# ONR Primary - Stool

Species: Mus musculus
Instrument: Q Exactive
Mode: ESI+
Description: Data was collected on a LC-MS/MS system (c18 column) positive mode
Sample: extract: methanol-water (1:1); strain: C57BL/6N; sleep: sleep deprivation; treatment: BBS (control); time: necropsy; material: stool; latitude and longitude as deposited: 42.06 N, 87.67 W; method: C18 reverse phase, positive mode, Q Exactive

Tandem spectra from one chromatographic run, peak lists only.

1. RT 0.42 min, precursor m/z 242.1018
70.065[15] / 83.049[7] / 84.081[37] / 85.028[12] / 86.096[14] / 101.060[31] / 112.039[20] / 124.039[51] / 129.102[13] / 130.086[7] / 142.049[12] / 152.070[6] / 162.055[97] / 196.096[19] / 198.113[15] / 206.081[15] / 224.091[87] / 242.100[100]

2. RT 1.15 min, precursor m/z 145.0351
62.929[2] / 84.960[26] / 97.008[9] / 98.060[2] / 102.970[2] / 104.008[3] / 118.065[19] / 121.966[13] / 122.019[100]

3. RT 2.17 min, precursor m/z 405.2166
61.011[2] / 84.081[36] / 132.084[100] / 405.216[14]

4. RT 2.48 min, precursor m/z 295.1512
70.066[9] / 84.081[17] / 140.836[9] / 206.118[8] / 277.139[9] / 295.148[100]

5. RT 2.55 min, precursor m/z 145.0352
84.960[17] / 97.007[7] / 104.009[4] / 117.070[6] / 121.966[10] / 122.019[100]

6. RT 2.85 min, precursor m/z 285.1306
70.065[10] / 84.081[3] / 86.001[3] / 266.138[4] / 285.130[100]

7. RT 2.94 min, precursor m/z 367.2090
70.065[3] / 84.081[3] / 86.097[3] / 110.071[3] / 114.112[2] / 253.151[4] / 268.734[3] / 367.209[100]

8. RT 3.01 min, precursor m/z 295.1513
65.052[4] / 71.940[3] / 84.081[8] / 102.902[4] / 183.880[4] / 224.954[4] / 232.166[4] / 252.806[4] / 267.103[4] / 277.143[5] / 295.150[100]

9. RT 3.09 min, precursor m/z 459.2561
70.066[14] / 84.081[5] / 86.096[14] / 160.094[4] / 392.362[4] / 459.258[100]

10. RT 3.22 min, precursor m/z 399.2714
52.952[2] / 72.081[2] / 84.081[3] / 104.003[2] / 129.102[2] / 176.175[2] / 287.137[4] / 399.271[100]

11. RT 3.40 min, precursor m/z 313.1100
107.049[3] / 207.080[5] / 211.074[7] / 221.096[13] / 223.075[3] / 225.091[37] / 239.106[6] / 249.091[26] / 253.085[70] / 254.089[5] / 267.101[50] / 268.104[4] / 271.096[6] / 277.085[10] / 295.095[100] / 296.099[8] / 313.106[57]

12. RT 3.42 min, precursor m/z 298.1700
80.053[7] / 81.063[7] / 84.081[14] / 177.969[7] / 186.083[7] / 251.098[10] / 269.106[15] / 281.196[9] / 298.173[100]

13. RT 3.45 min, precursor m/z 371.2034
84.081[5] / 114.023[3] / 331.360[4] / 353.194[7] / 371.202[100]

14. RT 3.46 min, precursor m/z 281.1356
54.014[9] / 61.074[9] / 71.001[10] / 84.081[25] / 234.184[15] / 262.180[100] / 281.136[46]

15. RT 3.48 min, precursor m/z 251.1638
79.054[23] / 81.033[75] / 81.070[29] / 95.049[43] / 95.085[25] / 105.070[27] / 107.085[27] / 109.065[13] / 109.101[20] / 119.085[22] / 121.065[38] / 131.085[29] / 145.101[25] / 187.148[41] / 205.159[13] / 215.143[13] / 233.153[61] / 251.162[100]

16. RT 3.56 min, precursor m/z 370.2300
61.892[1] / 64.047[1] / 81.070[1] / 84.081[2] / 84.089[1] / 116.070[1] / 130.063[1] / 137.929[1] / 147.080[1] / 261.784[1] / 351.213[2] / 364.302[1] / 365.750[1] / 370.227[100]

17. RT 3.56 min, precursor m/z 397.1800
72.081[18] / 95.131[10] / 95.918[10] / 109.101[10] / 123.883[11] / 142.175[12] / 379.171[18] / 379.296[39] / 397.176[100]

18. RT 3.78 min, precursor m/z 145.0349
84.960[11] / 97.007[7] / 103.054[3] / 104.009[3] / 105.070[3] / 117.069[5] / 121.966[11] / 122.019[100]

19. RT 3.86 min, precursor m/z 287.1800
84.081[3] / 91.106[2] / 97.064[2] / 109.101[2] / 121.101[3] / 156.081[4] / 159.116[2] / 168.081[6] / 175.077[2] / 200.143[4] / 201.047[2] / 214.159[4] / 215.153[2] / 228.137[17] / 243.185[5] / 270.148[100] / 271.151[9]

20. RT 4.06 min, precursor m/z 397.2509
84.081[8] / 146.150[6] / 313.177[6] / 346.159[6] / 350.210[7] / 397.255[100]

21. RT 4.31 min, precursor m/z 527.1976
91.914[7] / 174.088[6] / 331.081[100] / 332.085[10] / 411.223[10] / 429.233[8] / 447.240[7]

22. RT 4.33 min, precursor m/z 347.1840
57.380[68] / 61.621[65] / 64.438[77] / 66.706[69] / 76.219[70] / 77.122[74] / 80.697[69] / 91.911[100] / 93.535[83] / 181.363[77]

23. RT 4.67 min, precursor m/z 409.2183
60.007[4] / 66.953[4] / 67.054[5] / 84.081[10] / 91.912[6] / 95.085[7] / 107.085[8] / 130.086[7] / 135.118[5] / 183.212[5] / 352.381[5] / 409.218[100]

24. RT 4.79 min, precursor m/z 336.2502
67.023[2] / 81.990[2] / 85.937[2] / 109.980[2] / 144.930[2] / 211.228[2] / 248.283[2] / 294.924[2] / 317.177[7] / 317.211[2] / 318.182[4] / 336.250[100]

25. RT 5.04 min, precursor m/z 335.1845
275.856[4] / 317.179[18] / 317.212[6] / 335.185[100]

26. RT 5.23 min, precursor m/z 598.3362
162.055[100] / 163.057[9] / 190.050[36] / 208.060[68] / 285.124[6] / 452.892[7] / 504.191[7]

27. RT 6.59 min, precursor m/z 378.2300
64.892[4] / 111.965[3] / 116.008[4] / 155.920[5] / 203.070[4] / 243.090[15] / 319.194[52] / 330.936[4] / 337.205[100] / 338.207[8] / 355.215[40]

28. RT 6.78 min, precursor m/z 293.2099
55.055[7] / 67.055[12] / 71.086[12] / 79.055[11] / 81.070[32] / 83.086[10] / 93.070[15] / 95.049[39] / 95.086[26] / 107.086[12] / 121.101[7] / 141.091[6] / 149.097[11] / 151.112[71] / 179.053[10] / 223.133[11] / 275.200[28] / 293.208[100]

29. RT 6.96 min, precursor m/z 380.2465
83.048[3] / 123.044[4] / 258.916[3] / 276.794[3] / 321.209[50] / 338.185[6] / 339.221[100] / 340.225[4] / 357.232[46] / 358.235[5]

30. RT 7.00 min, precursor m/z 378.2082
81.070[7] / 91.911[7] / 140.997[6] / 335.167[46] / 337.182[100] / 355.192[53] / 378.208[7]
